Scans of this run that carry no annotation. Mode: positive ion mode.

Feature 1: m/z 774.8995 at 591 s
above 20% of base peak: 87.0414	99.0800	117.0895	175.1313	215.1434	233.1732	247.8334	409.7647	438.2828	447.2914	467.3018	467.8115	496.3303	505.3317	554.3828	563.3778	583.8907	737.5023.

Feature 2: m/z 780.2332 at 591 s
above 20% of base peak: 87.0432	117.0885	175.1333	186.1228	325.2220	409.2668	438.2882	467.3055	467.8096	496.3264	525.3505	525.8470	554.3746	583.3965	612.4101	621.4266	679.4628	780.2375.

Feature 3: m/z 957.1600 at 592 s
5-20%: 157.1210	175.1297	389.2476	738.5055	911.6337	936.6376	937.1370. above 20% of base peak: 87.0424	447.2931	505.3323	563.3743	621.4151	679.4604	737.5018	795.5455	853.5883	954.6886	957.1615.

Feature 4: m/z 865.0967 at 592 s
5-20%: 87.0409	117.0897	162.9146	197.9180	255.2267	438.7921	679.4628	719.4948	841.5872	860.9176	861.5806	863.1197	863.1760	863.5763. above 20% of base peak: 861.2513	862.1281	862.6099	865.1002.

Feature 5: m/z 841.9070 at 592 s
below 5%: 175.1313	389.2555	447.2876	554.3739. 5-20%: 117.0882	157.1207	233.1736	525.3557	783.5380	783.8785	784.2072	784.5529	795.5451	838.6384	839.6404. above 20% of base peak: 839.9292	840.2604	841.9167.

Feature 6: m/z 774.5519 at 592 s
above 20% of base peak: 87.0422	99.0792	101.0957	115.0751	117.0890	175.1320	186.1226	267.1751	325.2192	409.2682	438.2855	447.2939	467.3135	496.8289	505.3302	525.3496	621.4198	679.4598.

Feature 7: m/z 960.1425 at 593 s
below 5%: 911.6306	937.1353. 5-20%: 87.0429	117.0897	447.2939	505.3371	621.4196	679.4644	737.5038	795.5460	853.5864	936.6354	956.2023	956.7200. above 20% of base peak: 957.1645	957.6673	958.1868	960.1479.

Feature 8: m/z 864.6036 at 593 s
5-20%: 99.0801	101.0935	117.0887	157.1192	429.2926	511.2789	674.9041	778.0614	784.5363	842.2691	842.5716	860.5792	861.2458	862.6242	862.9197. above 20% of base peak: 860.9284	862.1258	864.5997.

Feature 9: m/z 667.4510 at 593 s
5-20%: 99.0780	117.0914	186.1227	247.8261	255.1504	311.2922	325.2007	339.1072	409.2716	447.2874	648.1183	648.7712	660.4684	664.3549	664.4714. above 20% of base peak: 365.1372	648.4443	667.4570.

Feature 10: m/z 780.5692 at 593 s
above 20% of base peak: 99.0799	117.0898	175.1308	233.1730	389.2611	409.2653	438.2864	447.2967	467.3112	496.3285	496.8320	505.3385	525.3510	525.8568	563.3799	621.4176	680.4592	737.5035.

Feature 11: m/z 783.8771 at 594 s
below 5%: 99.0793	117.0888	175.1336	363.9131	389.2614	438.2880	496.3275	525.3472	554.3751	621.4161	679.4606	737.5037	776.8769	780.5768	781.5393. 5-20%: 781.8922. above 20% of base peak: 782.2235	783.8750.

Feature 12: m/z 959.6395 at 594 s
below 5%: 389.2515. 5-20%: 87.0427	505.3358	563.3795	621.4156	679.4620	680.4651	737.5052	738.4998	795.5327	853.5928	911.6266	936.6422	937.1297	937.6412. above 20% of base peak: 957.1637	957.6619	959.6431.

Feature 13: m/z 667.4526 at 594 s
below 5%: 81.0307	99.0787	117.0936	185.1158	264.2734	447.2942	648.0979	665.1267. 5-20%: 175.1256	186.1243	247.8213	311.2942	325.2038	365.1353	648.4518	664.4634	665.4557. above 20% of base peak: 667.4546.

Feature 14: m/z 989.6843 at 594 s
below 5%: 157.0968	273.1639	563.3867	783.5328	959.6270	961.6962	985.7173	987.1432	987.6511. 5-20%: 737.4958	960.6288	960.6703	961.1683	961.6536	986.7059	987.2116. above 20% of base peak: 987.7147	989.6870.

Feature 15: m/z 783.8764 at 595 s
below 5%: 99.0791	117.0897	175.1298	244.1678	267.1780	409.2663	438.2890	467.3117	496.3280	525.3544	554.8680	679.4568	737.5004	738.5051	781.5375. 5-20%: 781.8873	782.2232. above 20% of base peak: 783.8759.

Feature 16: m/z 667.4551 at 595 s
below 5%: 286.8618	306.2094	389.2696. 5-20%: 81.0318	115.0761	117.0906	157.1222	244.1691	267.1710	365.1358	380.2428	447.2930	467.3027	563.3727	648.4359	665.4585	665.7991. above 20% of base peak: 667.4551.

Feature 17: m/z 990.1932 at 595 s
below 5%: 234.1765	337.1047	447.3028	621.4119	679.4419	795.5596	970.7603. 5-20%: 902.6296	961.1623	985.7401	986.1931	986.7081	987.2216	987.7081	988.2104	988.5759. above 20% of base peak: 988.6792	990.1913.

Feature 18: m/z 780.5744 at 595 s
above 20% of base peak: 87.0424	99.0792	117.0894	175.1328	305.8754	325.2237	409.2639	438.2883	438.7872	447.2918	467.3103	496.3321	496.8351	505.3296	525.3476	563.3721	621.4230	737.5005.

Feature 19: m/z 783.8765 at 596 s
below 5%: 99.0789	101.0945	117.0891	175.1336	305.8703	383.2621	409.2671	438.2889	467.3101	525.3497	583.3987	621.4223	737.5070	776.5475	781.5363. 5-20%: 781.8864	782.2240. above 20% of base peak: 783.8770.

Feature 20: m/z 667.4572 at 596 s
below 5%: 87.0411	99.0800	117.0877	175.1299	215.1427	247.8302	305.8749	389.2488	438.2894	505.3381	664.4861	665.1207	665.4717. 5-20%: 186.1246	365.1329	447.2974	665.8132. above 20% of base peak: 667.4556.

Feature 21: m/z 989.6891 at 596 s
below 5%: 158.1124	175.1300	621.4171	679.4615	737.5017	738.5087	795.5471	902.6241	911.6386	960.6570	969.6736	985.7509	986.1946	986.2326. 5-20%: 986.7004	987.2165	987.7118. above 20% of base peak: 989.6869.

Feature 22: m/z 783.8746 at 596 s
below 5%: 99.0804	117.0907	157.1201	175.1309	233.1725	389.2497	409.2620	438.2904	467.3096	496.3289	525.3549	554.3697	621.4186	737.5076	780.5621. 5-20%: 781.8872	782.2256. above 20% of base peak: 783.8760.

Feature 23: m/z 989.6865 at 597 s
below 5%: 87.0412	117.0883	447.2946	563.3924	621.4163	679.4771	737.4952	738.5036	795.5309	911.6310	960.6727	961.1686	970.6693	986.2094	986.7023. 5-20%: 987.2050	987.7128. above 20% of base peak: 989.6888.

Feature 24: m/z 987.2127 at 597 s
5-20%: 117.0902	175.1364	233.1714	313.2047	389.2558	447.2882	505.3380	563.3760	621.4169	679.4582	737.5035	795.5436	853.5980	983.6539	983.7085	984.7178	985.2378. above 20% of base peak: 987.2057.

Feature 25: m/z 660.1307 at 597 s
above 20% of base peak: 87.0424	117.0895	175.1315	186.1239	244.1644	247.8312	267.1805	438.2928	467.3185	496.3116	505.3326	545.3699	563.3788	621.4175	657.4398	657.7694	658.1141	658.4525.

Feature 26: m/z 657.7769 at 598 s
above 20% of base peak: 81.0299	87.0415	99.0789	108.0860	117.0889	186.1201	215.1480	267.1776	291.2188	302.2057	351.2288	371.2387	389.2375	438.2843	447.2871	525.3447	563.3750	657.7725.

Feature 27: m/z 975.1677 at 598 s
5-20%: 99.0819	115.0718	117.0907	186.1253	233.1796	273.1831	447.2919	505.3380	563.3735	621.4105	622.4286	679.4580	756.5261	853.5759	973.2004. above 20% of base peak: 972.1902	972.6896	975.1660.

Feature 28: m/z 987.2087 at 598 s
below 5%: 233.1716. 5-20%: 99.0809	117.0888	157.1198	447.2899	505.3375	563.3795	621.4117	679.4581	737.4985	738.5027	795.5429	853.5766	911.6281	969.6582	984.7404	985.2352. above 20% of base peak: 987.2123.

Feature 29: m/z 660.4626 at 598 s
above 20% of base peak: 81.0295	87.0414	99.0773	117.0900	175.1319	186.1218	247.8304	267.1778	380.2472	389.2482	447.2871	467.3191	505.3325	657.4463	657.7704	658.1010	658.4387	658.7743.

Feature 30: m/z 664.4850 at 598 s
above 20% of base peak: 81.0290	115.0737	117.0888	186.1261	215.1466	233.1750	244.1670	247.8329	273.1837	313.1970	325.2189	389.2477	438.2873	447.2932	467.3112	505.3333	563.3705	621.4200.

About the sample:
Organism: Homo sapiens
MS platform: maXis
Preparation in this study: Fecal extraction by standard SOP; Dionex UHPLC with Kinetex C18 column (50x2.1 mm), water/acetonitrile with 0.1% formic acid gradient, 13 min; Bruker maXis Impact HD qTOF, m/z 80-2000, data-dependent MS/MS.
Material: feces
Study: Danone fermentation study
Tags: fecal, fermentation, fermented foods
